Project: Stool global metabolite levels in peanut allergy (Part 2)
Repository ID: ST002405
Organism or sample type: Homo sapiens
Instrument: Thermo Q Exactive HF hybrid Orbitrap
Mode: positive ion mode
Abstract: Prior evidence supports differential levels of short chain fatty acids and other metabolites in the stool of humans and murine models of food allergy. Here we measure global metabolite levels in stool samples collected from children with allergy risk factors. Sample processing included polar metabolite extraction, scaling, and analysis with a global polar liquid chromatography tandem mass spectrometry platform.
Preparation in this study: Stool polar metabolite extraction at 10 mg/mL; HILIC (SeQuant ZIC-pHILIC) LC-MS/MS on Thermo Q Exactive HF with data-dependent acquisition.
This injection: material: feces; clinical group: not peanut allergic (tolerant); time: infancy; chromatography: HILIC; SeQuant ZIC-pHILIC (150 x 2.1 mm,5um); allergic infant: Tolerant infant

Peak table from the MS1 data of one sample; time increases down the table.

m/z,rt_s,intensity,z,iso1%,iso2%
384.1517,670,1.1e5,-,-,-
327.0076,670,1.1e5,-,-,-
262.1021,670,1.0e5,-,-,-
111.0446,670,1.0e5,-,-,-
91.0525,671,5.0e5,-,-,-
273.1567,671,1.7e5,-,-,-
273.1064,671,1.6e5,-,-,-
189.0873,671,1.5e5,-,-,-
287.0889,671,1.5e5,-,-,-
271.0732,671,1.2e5,-,-,-
178.0717,671,1.2e5,-,-,-
105.0432,671,1.0e5,-,-,-
133.0610,671,1.0e5,-,-,-
198.0425,672,4.5e5,-,-,-
270.1167,672,2.3e5,-,-,-
175.1083,672,1.6e5,-,-,-
203.1025,672,1.1e5,-,-,-
317.1946,673,2.7e5,-,-,-
89.8528,673,1.9e5,-,-,-
383.1142,673,1.8e5,-,-,-
86.0971,673,1.8e5,-,-,-
128.0711,673,1.7e5,-,-,-
233.0619,673,1.2e5,-,-,-
273.1546,673,1.1e5,-,-,-
508.1611,673,1.1e5,-,-,-
131.0819,675,4.0e5,-,-,-
270.1193,675,2.7e5,-,-,-
90.0862,675,1.9e5,-,-,-
129.0663,676,6.4e5,-,-,-
335.0958,676,5.2e5,-,-,-
335.0931,676,5.1e5,-,-,-
234.0779,676,4.6e5,-,-,-
90.0711,676,4.3e5,-,-,-
317.1914,676,2.8e5,-,-,-
235.0777,676,2.4e5,-,-,-
239.1376,676,1.8e5,-,-,-
263.0750,676,1.6e5,-,-,-
90.0253,676,1.4e5,-,-,-
508.1666,676,1.2e5,-,-,-
90.0643,678,1.5e5,-,-,-
